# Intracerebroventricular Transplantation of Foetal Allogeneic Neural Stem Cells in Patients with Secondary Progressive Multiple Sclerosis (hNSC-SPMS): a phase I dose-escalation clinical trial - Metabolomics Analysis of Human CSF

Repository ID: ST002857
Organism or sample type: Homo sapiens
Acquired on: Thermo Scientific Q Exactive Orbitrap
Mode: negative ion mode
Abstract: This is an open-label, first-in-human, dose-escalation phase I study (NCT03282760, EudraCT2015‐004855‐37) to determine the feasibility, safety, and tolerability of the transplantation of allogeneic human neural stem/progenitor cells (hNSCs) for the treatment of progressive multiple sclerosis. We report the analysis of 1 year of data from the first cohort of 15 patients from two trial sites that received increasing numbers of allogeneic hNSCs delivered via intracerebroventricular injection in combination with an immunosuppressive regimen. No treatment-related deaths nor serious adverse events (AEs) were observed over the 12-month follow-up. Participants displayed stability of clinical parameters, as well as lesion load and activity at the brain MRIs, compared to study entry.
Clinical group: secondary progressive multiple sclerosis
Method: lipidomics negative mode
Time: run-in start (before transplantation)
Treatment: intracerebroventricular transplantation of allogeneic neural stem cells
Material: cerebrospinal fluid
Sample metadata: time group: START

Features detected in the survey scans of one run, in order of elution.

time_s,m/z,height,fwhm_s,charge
234,227.973,8.1e3,10,-
234,906.661,8.0e3,6,-
234,762.395,7.3e3,2,-
235,159.102,1.0e4,24,-
235,184.134,9.5e3,6,-
235,261.146,1.7e4,65,-
235,292.204,1.0e4,17,-
235,131.070,9.4e3,27,-
235,220.014,7.9e3,4,-
235,180.077,7.7e3,5,-
236,391.306,1.0e4,13,-
236,243.180,7.1e3,6,-
236,929.768,1.0e4,5,-
236,279.164,9.4e3,7,-
236,253.156,7.9e3,4,-
236,171.066,8.9e3,6,-
236,455.203,7.1e3,3,-
237,956.863,1.0e4,7,-
237,365.219,8.7e3,4,-
237,175.087,8.0e3,2,-
237,128.034,7.1e3,4,-
237,289.033,7.1e3,3,-
237,194.118,6.7e3,6,-
237,221.067,1.2e4,46,-
237,438.177,8.4e3,3,-
237,285.271,7.5e3,10,-
237,135.055,7.4e3,7,-
237,176.960,6.9e3,2,-
237,182.118,6.8e3,4,-
238,223.376,1.5e4,6,-
238,187.108,8.1e3,6,-
238,143.082,7.7e3,5,-
238,214.108,9.1e3,32,-
238,554.347,9.0e3,4,-
239,148.051,7.8e3,12,-
239,198.124,7.4e3,6,-
239,524.112,1.2e4,10,-
239,142.050,8.8e3,35,-
239,361.013,8.6e3,9,-
239,205.997,8.2e3,12,-
239,205.159,7.6e3,7,-
239,1073.846,7.3e3,6,-
240,207.011,1.6e4,66,-
240,292.204,1.2e4,43,-
240,292.026,1.1e4,29,-
240,164.071,9.9e3,34,-
240,194.093,9.6e3,8,-
240,152.082,9.2e3,6,-
240,371.157,9.0e3,11,-
240,222.977,7.6e3,8,-
240,250.145,7.4e3,4,-
240,200.173,7.9e3,4,-
241,859.708,2.4e4,19,-
241,226.108,9.6e3,9,-
241,225.926,5.7e4,65,-
241,535.412,1.4e4,6,-
241,300.044,9.6e3,4,-
241,267.172,9.5e3,27,-
241,188.092,7.2e3,3,-
242,247.014,8.5e3,17,-
242,237.029,8.1e3,7,-
242,520.392,7.1e3,5,-
242,173.092,2.3e4,72,-
242,195.969,1.0e4,45,-
242,239.159,7.9e3,8,-
242,196.842,7.6e3,4,-
242,172.993,7.5e3,5,-
243,231.135,2.4e4,64,-
243,253.156,8.3e3,11,-
243,261.030,8.0e3,9,-
243,327.193,6.8e3,4,-
243,166.835,6.8e3,5,-
243,241.119,1.1e4,18,-
243,145.086,9.6e3,30,-
243,275.045,9.6e3,28,-
243,202.098,9.5e3,11,-
243,182.118,7.7e3,5,-
244,144.066,3.2e4,77,-
244,171.077,1.1e4,60,-
244,270.146,8.2e3,4,-
244,160.061,8.1e3,10,-
244,192.077,7.7e3,4,-
244,182.093,7.2e3,3,-
244,217.119,1.6e4,55,-
244,218.999,8.8e3,13,-
244,166.098,8.6e3,17,-
244,200.173,8.1e3,5,-
245,485.004,1.2e4,7,-
245,567.007,1.2e4,14,-
245,468.289,1.0e4,26,-
245,618.486,9.3e3,6,-
245,704.600,8.0e3,7,-
245,340.204,8.0e3,5,-
245,189.979,3.9e4,75,-
245,365.165,1.5e4,70,-
245,454.173,1.0e4,12,-
245,282.252,9.5e3,9,-
245,279.164,9.3e3,6,-
245,490.254,9.0e3,4,-
245,215.093,8.7e3,11,-
